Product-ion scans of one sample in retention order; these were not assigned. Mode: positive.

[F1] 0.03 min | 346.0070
other peaks, 0-20%: 84.0634, 99.0851, 100.9918, 101.9581, 117.1370, 118.9629, 126.0021, 127.9774, 133.9863, 138.9841, 146.9905, 151.0464, 155.9940, 156.0812, 158.0036, 200.9624, 231.0522, 259.0166, 260.0359, 302.3046, 303.8540, 315.7310
main peaks, 20-100%: 97.0745, 111.0980, 112.0966, 113.1124, 116.9809, 172.0286, 302.0285, 303.0348

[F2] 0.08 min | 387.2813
other peaks, 0-20%: 98.0823, 109.0674, 220.1081, 253.1911, 255.1664, 268.9681, 270.1745, 271.2173, 273.8430, 289.1971, 302.0031, 307.0630, 327.1045, 327.2699, 342.9953, 351.2308, 352.0567, 384.9671, 385.2517, 385.4616, 385.6780
main peaks, 20-100%: 97.0625, 387.2859

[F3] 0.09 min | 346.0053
other peaks, 0-20%: 96.0684, 113.0159, 115.9728, 116.9920, 117.9502, 130.9675, 131.9701, 134.9906, 156.9988, 158.0614, 261.0276, 303.0291, 304.0358, 346.0066
main peaks, 20-100%: 97.0707, 111.0879, 112.1025, 258.0266, 302.0237

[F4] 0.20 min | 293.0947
other peaks, 0-20%: 86.0510, 102.0431, 103.0809, 115.1069, 115.9579, 133.0783, 291.0647
main peaks, 20-100%: 114.0566, 118.0450, 132.0622, 160.0604, 293.0986

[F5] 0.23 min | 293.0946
other peaks, 0-20%: 91.0357
main peaks, 20-100%: 114.0533, 125.0968, 132.0610, 160.0603, 263.2260, 268.8806

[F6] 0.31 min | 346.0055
other peaks, 0-20%: 97.0776, 98.0737, 99.0859, 112.0159, 113.1177, 114.1112, 114.9276, 117.9824, 131.9936, 147.9980, 167.9784, 172.0316, 210.0190, 220.0857, 230.0054, 243.0064, 258.9486, 300.0087, 300.8490, 302.1277, 303.0152, 346.0074
main peaks, 20-100%: 111.0877, 112.0969, 258.0246, 302.0148

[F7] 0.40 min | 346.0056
other peaks, 0-20%: 95.0607, 97.0865, 97.9708, 99.0861, 102.9612, 111.0889, 116.9888, 131.9792, 148.9765, 168.9948, 300.0121, 302.7472, 319.8777, 344.0230
main peaks, 20-100%: 112.0976, 113.0943, 258.0251, 302.0226, 303.0238

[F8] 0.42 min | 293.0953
other peaks, 0-20%: 77.9290, 154.0857
main peaks, 20-100%: 101.0399, 114.0508, 115.9713, 132.0666, 133.0674, 160.0624, 260.9637, 293.0925

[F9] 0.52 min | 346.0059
other peaks, 0-20%: 70.9742, 95.0072, 97.0635, 98.0897, 100.0926, 100.9453, 109.9681, 113.1034, 114.9427, 115.9734, 127.9798, 128.9795, 130.9608, 139.9211, 145.9892, 229.9947, 256.0840, 257.7800, 271.8932, 300.0049, 329.0808
main peaks, 20-100%: 99.0843, 111.0901, 112.0968, 258.0232, 302.0150, 303.0230

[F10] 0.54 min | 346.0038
other peaks, 0-20%: 82.9507, 99.0905, 113.1118, 115.9694, 116.9446, 131.9638, 132.9689, 143.9719, 145.9955, 258.0171, 258.9168, 303.0995, 304.0298
main peaks, 20-100%: 97.0737, 111.0957, 112.0941, 302.0224

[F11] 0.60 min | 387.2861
other peaks, 0-20%: 96.8765, 97.0067, 105.0628, 107.1319, 109.9924, 129.0748, 157.1088, 227.0381, 234.1466, 253.2489, 270.0509, 272.1879, 300.7742, 303.0092, 323.9918, 330.8625, 333.2299, 336.9990, 338.0473, 345.7467, 352.8461, 355.0209, 385.6815
main peaks, 20-100%: 97.0639, 109.0597, 387.2917

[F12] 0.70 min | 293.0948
other peaks, 0-20%: 101.0437, 102.8927, 103.9067
main peaks, 20-100%: 102.0461, 114.0501, 115.9597, 132.0683, 160.0602

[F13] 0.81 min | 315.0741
main peaks, 20-100%: 80.9164, 158.3285

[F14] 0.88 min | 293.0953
other peaks, 0-20%: 114.8997, 115.0550, 132.9478, 133.0215, 149.0330, 156.8046, 160.0610
main peaks, 20-100%: 101.0365, 114.0506, 116.0966, 132.0633, 161.0662, 277.1807, 290.9102

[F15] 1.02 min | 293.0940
other peaks, 0-20%: 104.0858, 131.9717
main peaks, 20-100%: 86.0510, 114.0532, 132.0686, 160.0557, 161.0576

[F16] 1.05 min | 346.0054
other peaks, 0-20%: 65.0639, 97.0693, 98.0857, 99.0896, 105.9234, 138.9649, 285.2875, 298.7736, 298.8785, 302.2957, 302.8364, 303.0140, 310.3044, 311.9147
main peaks, 20-100%: 102.9676, 111.0869, 112.1006, 113.9743, 127.9749, 130.9697, 258.0207, 259.0350, 302.0309

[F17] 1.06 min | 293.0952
main peaks, 20-100%: 101.0296, 102.0460, 114.0549, 115.9542, 132.0624, 160.0584

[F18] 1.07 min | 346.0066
other peaks, 0-20%: 97.0149, 112.0049, 128.9191, 133.0021, 256.7920, 271.8496, 272.0528, 298.9476, 303.7163, 322.2663
main peaks, 20-100%: 111.0849, 112.1006, 113.0043, 116.9775, 136.0570, 145.9877, 146.9906, 258.0261, 302.0207, 303.0205, 303.2152, 319.2276, 319.9592

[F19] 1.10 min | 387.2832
other peaks, 0-20%: 98.0875, 147.9698, 299.9530
main peaks, 20-100%: 91.0483, 97.0639, 105.0725, 108.0801, 109.0852, 116.8707, 120.0868, 147.0634, 198.9309, 271.2158, 273.0372, 289.2100, 293.9140, 303.1670, 318.0103, 327.3561, 341.0200, 343.7083, 345.9730, 356.9849, 373.7907

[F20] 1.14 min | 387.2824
other peaks, 0-20%: 98.9762, 140.9857, 156.9442, 161.8451, 260.9813, 268.9379, 272.9849, 291.9671, 306.9098, 345.9748, 385.1263
main peaks, 20-100%: 97.0575, 109.0688, 271.0264, 271.1965, 279.0304, 292.9184, 342.9373, 387.2865

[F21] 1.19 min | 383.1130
other peaks, 0-20%: 105.0125, 113.9814, 232.9781, 246.0774, 263.0588, 270.8760, 278.9221, 282.7767, 290.0174, 293.0046, 315.1881, 323.2537, 334.8654, 338.0935, 339.0158, 353.0938
main peaks, 20-100%: 112.8930, 203.0493, 218.9697, 224.0204, 352.9024

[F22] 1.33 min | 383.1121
other peaks, 0-20%: 112.9954, 120.9647, 122.9216, 133.9712, 138.8929, 247.0040, 305.9880, 322.0321, 322.7995, 334.6816, 337.0136, 338.9898, 358.9641, 381.1754
main peaks, 20-100%: 112.8910, 203.0742, 326.0992, 341.1008

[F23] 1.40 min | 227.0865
other peaks, 0-20%: 142.0820, 163.0726, 163.1507, 164.0845
main peaks, 20-100%: 104.9893, 114.0584, 123.0487

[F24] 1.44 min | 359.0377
other peaks, 0-20%: 98.9102, 101.9652, 103.9786, 112.8893, 131.9968, 172.0169, 226.8683, 268.7677, 269.0590, 269.8720, 270.0361, 271.0535, 283.0436, 284.0515, 287.0446, 298.1203, 299.0498, 300.9894, 313.0227, 314.0303, 314.8012, 315.0542, 316.0421, 342.0273, 356.9099, 357.0494, 357.2435
main peaks, 20-100%: 359.0410

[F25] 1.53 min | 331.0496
other peaks, 0-20%: 104.9983, 261.0410
main peaks, 20-100%: 98.9761, 100.9785, 238.2909, 269.0371, 270.0999, 287.0527, 288.0573, 305.0573, 314.0974, 329.0909

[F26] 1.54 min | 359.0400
other peaks, 0-20%: 96.0757, 103.9891, 110.0629, 111.8542, 114.0691, 255.0205, 269.0462, 270.1235, 271.0218, 287.0549, 299.0181, 301.0361, 313.0215, 315.0482, 325.0732, 327.1728, 343.0473, 355.9124
main peaks, 20-100%: 359.0384

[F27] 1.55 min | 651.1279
other peaks, 0-20%: 269.0526, 301.0310, 316.0811, 360.0438
main peaks, 20-100%: 315.0801, 359.0414, 651.1285

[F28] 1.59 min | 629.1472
other peaks, 0-20%: 279.0547, 315.0797, 338.0637, 629.1528
main peaks, 20-100%: 337.0605

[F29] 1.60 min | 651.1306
other peaks, 0-20%: 269.0477, 301.0351, 316.0815, 337.0597, 360.0435
main peaks, 20-100%: 315.0784, 359.0410, 651.1302

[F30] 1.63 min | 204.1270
other peaks, 0-20%: 102.0968, 113.0644, 116.0729, 118.0824, 146.0560
main peaks, 20-100%: 85.0252, 98.0607, 100.0715, 128.9772, 144.1008, 145.0518

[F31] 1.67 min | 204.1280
other peaks, 0-20%: 84.9557, 118.8504
main peaks, 20-100%: 85.0251, 95.0132, 100.0670, 101.0776, 102.0850, 129.0356, 144.0987, 145.0517, 146.0499

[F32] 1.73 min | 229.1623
other peaks, 0-20%: 94.0686, 97.0251, 97.0806, 98.0544, 116.0596, 124.1091, 126.0864, 132.0902, 143.0979, 150.0560
main peaks, 20-100%: 96.0744, 114.0579, 142.0841, 229.1590

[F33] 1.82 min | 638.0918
other peaks, 0-20%: 114.0515, 132.0656, 160.0609, 294.1037, 295.1074, 315.0711, 359.0475
main peaks, 20-100%: 293.0971

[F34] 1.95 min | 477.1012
other peaks, 0-20%: 97.0643, 114.9720, 300.0271, 303.0102, 331.0225, 339.9543, 347.0173, 349.0214, 362.0969, 411.4521, 415.0466, 432.9612, 438.8360, 458.9627
main peaks, 20-100%: 116.9741, 302.0184, 346.0102

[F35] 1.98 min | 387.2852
main peaks, 20-100%: 97.0651, 102.0134, 109.0664, 110.0671, 112.0944, 119.0738, 123.0826, 124.9954, 271.1894, 274.2628, 280.9916, 344.1339, 345.9933, 355.0744

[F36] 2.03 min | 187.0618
other peaks, 0-20%: 130.0204
main peaks, 20-100%: 102.0493, 110.0526, 125.0177, 128.0700, 130.1514, 142.1275

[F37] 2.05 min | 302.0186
other peaks, 0-20%: 102.0071, 116.0129
main peaks, 20-100%: 97.0686, 110.0532, 116.0679, 152.0860, 284.1123

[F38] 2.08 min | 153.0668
other peaks, 0-20%: 110.0513, 117.8752
main peaks, 20-100%: 92.0410, 96.0434, 108.0490, 111.0601, 136.0405

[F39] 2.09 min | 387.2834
other peaks, 0-20%: 384.9958
main peaks, 20-100%: 90.0132, 91.0498, 97.0719, 98.9701, 109.0852, 121.0959, 256.9260, 258.0216, 271.2104, 273.1997, 286.2430, 289.0571, 346.1053, 356.0287

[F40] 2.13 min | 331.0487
main peaks, 20-100%: 81.9890, 94.0557, 110.0638, 111.9686, 118.0622, 187.0536, 282.3492, 285.0089, 289.0583, 305.0647, 307.3635, 313.7482

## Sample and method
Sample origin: Homo sapiens
Acquired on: micrOTOF-Q II
Study: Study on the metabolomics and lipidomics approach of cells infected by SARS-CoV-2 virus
